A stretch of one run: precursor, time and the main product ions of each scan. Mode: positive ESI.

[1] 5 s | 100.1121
(55.055,1000)
(83.083,845)
(100.108,926)

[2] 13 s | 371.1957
(59.060,1000)
(88.109,272)
(100.108,54)
(101.056,85)
(111.040,94)
(129.048,334)
(147.056,92)
(241.168,83)
(251.013,99)
(259.179,136)
(284.151,75)
(310.872,63)
(326.915,64)
(326.954,48)

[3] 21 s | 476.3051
(89.061,48)
(112.896,62)
(114.894,67)
(133.088,105)
(156.040,27)
(177.111,61)
(196.075,34)
(221.136,33)
(294.873,35)
(295.876,40)
(296.068,43)
(336.683,31)
(459.278,471)
(476.307,1000)

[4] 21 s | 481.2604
(136.940,1000)
(202.968,59)
(218.943,722)
(234.917,189)
(284.974,72)
(300.946,673)
(316.921,727)
(382.951,140)
(398.925,127)
(481.260,773)

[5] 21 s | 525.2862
(112.896,28)
(114.893,32)
(218.942,17)
(268.830,17)
(270.829,26)
(278.897,49)
(278.955,21)
(292.881,23)
(294.881,21)
(360.964,33)
(427.055,16)
(442.904,37)
(453.964,51)
(525.284,1000)

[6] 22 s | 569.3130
(112.897,21)
(114.891,20)
(136.937,12)
(292.875,29)
(294.873,20)
(296.880,19)
(323.008,8)
(373.076,16)
(471.160,142)
(487.182,15)
(509.098,12)
(509.213,24)
(567.434,8)
(569.307,1000)

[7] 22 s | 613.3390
(112.894,76)
(136.941,154)
(218.947,81)
(234.919,125)
(236.913,124)
(284.971,63)
(292.874,124)
(316.920,129)
(318.920,160)
(334.892,127)
(416.889,106)
(514.848,73)
(514.870,207)
(613.334,1000)

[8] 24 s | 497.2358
(136.940,321)
(218.943,206)
(234.917,155)
(300.946,101)
(316.920,333)
(332.894,69)
(398.925,117)
(414.898,23)
(497.234,1000)

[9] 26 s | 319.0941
(94.929,104)
(136.939,248)
(138.938,408)
(160.901,26)
(176.878,32)
(176.935,24)
(218.943,100)
(220.941,218)
(236.916,114)
(274.909,145)
(319.094,1000)

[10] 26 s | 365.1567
(138.936,10)
(160.898,25)
(207.017,15)
(208.973,10)
(223.022,24)
(266.921,20)
(267.090,20)
(267.105,11)
(267.156,39)
(283.104,24)
(302.890,18)
(302.991,9)
(305.158,12)
(365.158,1000)

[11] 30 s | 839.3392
(425.136,430)
(453.166,1000)
(839.338,115)

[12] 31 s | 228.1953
(55.057,88)
(67.057,174)
(81.071,153)
(83.088,107)
(95.086,277)
(109.102,183)
(119.087,82)
(133.103,111)
(147.117,93)
(151.148,78)
(175.148,470)
(193.159,262)
(211.170,211)
(228.199,1000)

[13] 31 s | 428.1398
(88.115,7)
(102.127,8)
(231.090,5)
(339.265,7)
(355.255,18)
(356.254,23)
(356.271,11)
(357.268,116)
(374.273,12)
(374.289,13)
(375.282,65)
(393.300,10)
(411.302,25)
(428.137,1000)

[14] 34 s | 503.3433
(88.113,1000)
(89.116,238)

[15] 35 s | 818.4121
(119.085,111)
(281.138,53)
(387.180,268)
(404.207,173)
(415.212,1000)
(432.238,517)
(818.412,303)

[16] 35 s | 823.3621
(409.162,308)
(437.193,1000)
(823.368,307)

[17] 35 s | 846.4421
(119.086,138)
(135.080,49)
(281.139,103)
(415.211,1000)
(432.238,440)
(846.442,191)

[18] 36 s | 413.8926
(88.112,1000)
(100.108,98)
(134.066,341)
(353.939,369)

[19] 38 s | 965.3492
(453.167,1000)
(551.141,210)
(867.371,93)
(905.327,75)
(965.346,289)

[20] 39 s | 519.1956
(437.194,1000)
(459.179,54)
(519.195,194)

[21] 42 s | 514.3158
(83.087,30)
(100.114,327)
(119.086,166)
(135.081,35)
(281.140,32)
(415.214,292)
(454.165,16)
(514.318,1000)

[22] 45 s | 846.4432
(119.086,101)
(281.139,66)
(415.212,1000)
(432.238,267)
(846.441,149)

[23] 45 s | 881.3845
(453.167,196)
(467.183,1000)
(881.383,175)

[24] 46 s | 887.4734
(437.200,68)
(453.168,94)
(473.264,1000)
(519.198,41)
(851.383,337)

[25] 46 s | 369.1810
(83.050,104)
(227.049,51)
(257.055,116)
(309.181,44)
(313.122,1000)
(369.185,809)

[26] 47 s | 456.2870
(59.063,30)
(88.113,642)
(439.326,90)
(456.287,1000)

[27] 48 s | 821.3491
(407.139,147)
(407.181,219)
(437.193,335)
(453.168,1000)

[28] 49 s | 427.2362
(59.062,313)
(89.060,14)
(104.989,13)
(323.148,18)
(344.977,46)
(374.292,14)
(410.317,98)
(427.235,1000)

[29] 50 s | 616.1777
(133.084,12)
(177.112,7)
(230.247,28)
(274.270,7)
(415.237,10)
(459.282,22)
(498.148,15)
(534.333,10)
(536.348,11)
(543.146,9)
(557.163,120)
(599.441,44)
(614.219,9)
(616.175,1000)

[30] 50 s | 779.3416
(365.136,750)
(437.194,1000)
(779.342,240)

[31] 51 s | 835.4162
(421.215,1000)
(437.194,771)
(453.169,50)
(835.405,629)

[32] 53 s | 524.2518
(331.130,121)
(377.093,53)
(387.194,77)
(395.100,205)
(433.153,88)
(451.164,1000)
(507.229,80)
(524.255,220)

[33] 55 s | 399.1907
(83.052,56)
(119.086,295)
(175.014,44)
(227.047,107)
(235.150,63)
(256.964,133)
(283.110,79)
(287.069,225)
(299.168,43)
(338.967,312)
(343.133,1000)
(399.194,838)

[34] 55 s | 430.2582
(88.113,1000)
(133.065,338)
(251.127,257)
(279.126,57)
(385.202,50)
(413.197,119)
(430.258,962)

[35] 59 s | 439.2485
(88.114,121)
(111.046,61)
(119.086,1000)
(133.064,123)
(151.078,53)
(161.100,54)
(214.953,55)
(261.111,578)
(301.238,83)
(368.301,92)
(386.319,73)
(403.321,54)
(422.344,99)
(439.249,594)

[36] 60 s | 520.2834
(88.114,124)
(184.073,396)
(217.096,61)
(353.182,62)
(438.185,47)
(447.173,120)
(502.318,88)
(503.230,1000)
(520.279,447)

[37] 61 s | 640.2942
(104.109,48)
(184.070,23)
(272.257,176)
(282.042,17)
(341.173,85)
(473.340,20)
(477.154,63)
(505.214,37)
(521.187,28)
(521.213,28)
(524.241,129)
(564.308,15)
(580.271,312)
(640.286,1000)

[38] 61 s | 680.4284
(301.275,52)
(505.230,91)
(564.293,96)
(564.312,62)
(577.164,65)
(583.422,65)
(583.447,159)
(600.476,1000)
(606.288,99)
(618.234,67)

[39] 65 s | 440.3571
(89.059,77)
(133.085,118)
(177.111,73)
(283.175,358)
(423.331,764)
(440.356,1000)

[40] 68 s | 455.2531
(59.062,479)
(119.089,23)
(455.254,1000)

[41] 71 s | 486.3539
(88.113,400)
(100.114,35)
(319.195,19)
(399.241,52)
(469.219,23)
(469.253,23)
(469.350,37)
(469.368,40)
(469.389,17)
(484.817,23)
(486.357,1000)

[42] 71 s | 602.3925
(184.073,146)
(526.329,56)
(544.340,1000)
(602.392,192)

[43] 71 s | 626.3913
(184.073,112)
(550.330,61)
(568.340,1000)
(626.394,112)

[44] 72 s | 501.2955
(59.064,142)
(102.126,40)
(419.184,141)
(440.961,27)
(484.262,86)
(501.295,1000)

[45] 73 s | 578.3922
(184.074,149)
(502.328,62)
(520.340,1000)
(578.391,156)

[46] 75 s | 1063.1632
(104.107,6)
(184.072,13)
(483.246,12)
(484.253,8)
(520.341,67)
(521.339,11)
(542.322,39)
(543.326,26)
(544.340,49)
(1039.676,35)
(1040.674,38)
(1059.743,10)
(1061.655,39)
(1063.159,1000)

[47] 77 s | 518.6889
(88.111,438)
(104.106,278)
(146.978,754)
(184.068,203)
(455.193,166)
(459.238,333)
(459.253,1000)
(500.292,522)

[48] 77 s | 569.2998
(104.107,196)
(105.111,45)
(124.999,46)
(184.073,1000)
(185.075,227)
(551.331,570)

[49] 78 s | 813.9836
(483.251,330)
(507.257,203)
(520.342,46)
(542.321,1000)
(566.319,613)
(813.993,355)

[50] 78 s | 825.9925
(104.108,55)
(483.252,228)
(507.248,230)
(542.321,615)
(542.356,67)
(566.322,1000)
(590.314,165)
(808.823,292)
(825.980,302)
(826.000,185)

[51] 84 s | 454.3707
(89.062,107)
(100.114,153)
(133.087,176)
(177.111,106)
(221.114,41)
(257.260,42)
(283.176,549)
(313.275,1000)
(437.351,607)

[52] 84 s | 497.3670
(125.000,49)
(184.073,1000)
(185.076,312)
(479.334,136)

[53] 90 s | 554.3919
(184.074,164)
(478.329,75)
(496.341,1000)
(554.393,134)

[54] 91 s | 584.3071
(184.074,100)
(496.337,266)
(497.343,1000)
(525.241,102)
(584.310,524)

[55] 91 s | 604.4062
(184.074,126)
(546.354,1000)

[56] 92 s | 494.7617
(88.113,128)
(104.108,185)
(125.000,304)
(184.071,1000)
(192.954,252)
(431.171,705)
(431.196,282)
(435.163,472)
(464.270,488)
(473.279,197)
(476.330,198)
(477.225,99)

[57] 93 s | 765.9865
(459.246,246)
(518.323,1000)
(765.989,255)

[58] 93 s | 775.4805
(104.108,60)
(459.248,84)
(496.341,242)
(497.349,88)
(515.314,107)
(518.334,161)
(534.279,164)
(535.299,127)
(536.302,299)
(612.168,97)
(616.167,156)
(616.181,230)
(715.285,189)
(775.483,1000)

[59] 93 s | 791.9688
(133.088,42)
(459.246,358)
(460.252,68)
(460.263,40)
(518.321,1000)
(519.323,298)
(520.324,72)
(568.334,45)
(569.341,120)
(591.379,46)
(592.332,92)
(707.405,50)
(708.393,50)
(791.963,884)

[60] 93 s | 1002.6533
(496.337,90)
(518.324,41)
(991.671,254)
(1002.656,1000)

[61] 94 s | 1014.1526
(459.247,350)
(518.322,1000)
(519.325,182)
(1014.154,948)

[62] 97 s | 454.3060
(282.278,71)
(313.274,1000)
(393.240,77)
(436.282,347)

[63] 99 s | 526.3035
(104.108,186)
(184.072,120)
(185.078,101)
(186.077,116)
(262.083,79)
(327.201,170)
(459.245,308)
(459.266,101)
(466.148,171)
(475.205,85)
(508.348,98)
(509.406,267)
(518.320,655)
(526.301,1000)

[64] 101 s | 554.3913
(184.074,129)
(478.331,72)
(496.341,1000)
(554.394,156)

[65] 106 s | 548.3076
(86.098,14)
(104.109,15)
(125.000,13)
(162.955,24)
(184.073,279)
(489.239,201)
(530.359,29)
(531.192,22)
(548.312,1000)

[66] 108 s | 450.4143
(88.113,785)
(367.205,46)
(397.315,72)
(432.344,33)
(433.153,227)
(433.212,100)
(450.413,1000)

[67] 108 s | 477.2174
(117.012,63)
(147.020,59)
(165.032,117)
(183.041,171)
(229.003,460)
(319.189,43)
(379.103,88)
(417.141,106)
(417.183,53)
(435.171,1000)
(442.338,67)
(477.212,972)

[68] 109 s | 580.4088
(184.073,112)
(504.342,65)
(522.356,1000)
(580.410,147)

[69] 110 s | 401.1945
(88.111,27)
(281.179,45)
(341.092,87)
(341.187,163)
(343.191,27)
(359.195,10)
(384.159,7)
(401.198,1000)

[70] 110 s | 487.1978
(157.061,6)
(219.057,107)
(275.143,6)
(353.126,74)
(487.202,1000)

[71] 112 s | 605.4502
(325.212,1000)

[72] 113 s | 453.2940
(62.983,22)
(100.112,40)
(240.151,16)
(319.196,13)
(334.184,13)
(336.330,13)
(336.346,10)
(393.152,10)
(393.188,14)
(393.265,10)
(435.350,22)
(453.294,1000)

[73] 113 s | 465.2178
(119.085,53)
(147.020,42)
(197.075,90)
(220.125,323)
(223.149,103)
(235.148,1000)
(237.164,273)
(259.012,80)
(281.110,96)
(313.137,127)
(331.147,585)
(465.217,444)

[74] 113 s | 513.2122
(457.152,1000)
(513.214,353)

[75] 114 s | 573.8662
(89.059,56)
(177.117,157)
(319.191,211)
(372.232,57)
(373.232,493)
(373.254,76)
(374.226,76)
(382.200,77)
(433.747,1000)
(445.199,83)
(457.139,84)
(513.238,178)
(513.275,134)

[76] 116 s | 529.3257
(104.108,64)
(328.208,29)
(329.207,46)
(330.207,27)
(445.206,41)
(470.297,18)
(473.126,157)
(489.225,15)
(490.799,14)
(492.271,32)
(492.349,108)
(499.794,44)
(512.418,14)
(529.328,1000)

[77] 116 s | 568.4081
(184.073,140)
(492.345,70)
(510.356,1000)
(568.408,141)

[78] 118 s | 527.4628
(89.061,190)
(133.086,350)
(134.089,94)
(177.112,153)
(178.116,74)
(221.139,41)
(239.148,45)
(327.202,924)
(328.206,1000)
(510.192,40)
(510.410,354)

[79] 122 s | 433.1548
(57.072,15)
(147.021,16)
(147.115,35)
(215.144,26)
(223.051,66)
(243.175,13)
(244.996,49)
(271.205,38)
(279.114,58)
(321.030,120)
(335.177,77)
(377.092,279)
(416.223,15)
(433.156,1000)

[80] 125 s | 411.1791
(59.063,123)
(88.115,57)
(91.053,29)
(105.073,21)
(133.066,368)
(243.099,16)
(308.145,53)
(310.164,280)
(327.077,202)
(351.187,95)
(351.204,67)
(352.331,200)
(411.179,1000)

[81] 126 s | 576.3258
(88.114,263)
(119.086,195)
(133.064,47)
(263.128,81)
(307.117,29)
(397.203,76)
(411.179,41)
(531.275,486)
(576.326,1000)

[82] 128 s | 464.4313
(88.113,705)
(292.299,232)
(310.310,142)
(429.334,38)
(446.289,43)
(446.318,57)
(447.131,28)
(447.343,62)
(464.431,1000)

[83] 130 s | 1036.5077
(397.201,54)
(531.274,1000)
(548.299,476)
(1036.510,481)

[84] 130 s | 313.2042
(91.054,280)
(149.024,434)
(205.085,128)
(295.196,1000)

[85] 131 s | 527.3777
(124.999,12)
(184.073,211)
(185.077,125)
(186.078,162)
(187.080,34)
(454.124,10)
(457.151,59)
(471.115,13)
(509.370,36)
(509.388,13)
(510.189,156)
(510.412,10)
(524.382,10)
(527.381,1000)

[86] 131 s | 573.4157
(317.185,54)
(341.306,15)
(453.184,245)
(453.227,21)
(457.148,21)
(487.268,17)
(489.303,20)
(503.244,15)
(513.205,59)
(514.295,34)
(543.344,69)
(546.344,17)
(546.366,20)
(573.416,1000)

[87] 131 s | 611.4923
(184.072,178)
(295.196,1000)
(355.216,52)
(524.372,643)
(551.435,962)
(611.487,86)

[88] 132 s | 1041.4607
(510.347,42)
(510.366,41)
(511.353,79)
(518.328,54)
(546.346,106)
(547.348,63)
(553.258,1000)
(1041.474,469)

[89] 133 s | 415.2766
(295.194,1000)
(355.215,146)
(355.250,84)
(415.277,174)

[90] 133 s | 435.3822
(59.063,391)
(80.951,42)
(147.022,79)
(165.030,83)
(183.042,80)
(229.001,208)
(229.013,138)
(279.213,62)
(352.167,52)
(377.195,126)
(379.101,226)
(417.330,114)
(418.211,57)
(435.376,1000)

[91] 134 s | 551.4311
(119.084,116)
(184.073,118)
(185.077,41)
(295.193,1000)
(534.287,606)
(551.435,918)

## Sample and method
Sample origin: Rattus norvegicus
Strain: low responder to training (LRT)
Treatment: untrained control
Sex: Female
Material: plasma
Time: 106 week of age
Method: RP LC-QTOF
Title: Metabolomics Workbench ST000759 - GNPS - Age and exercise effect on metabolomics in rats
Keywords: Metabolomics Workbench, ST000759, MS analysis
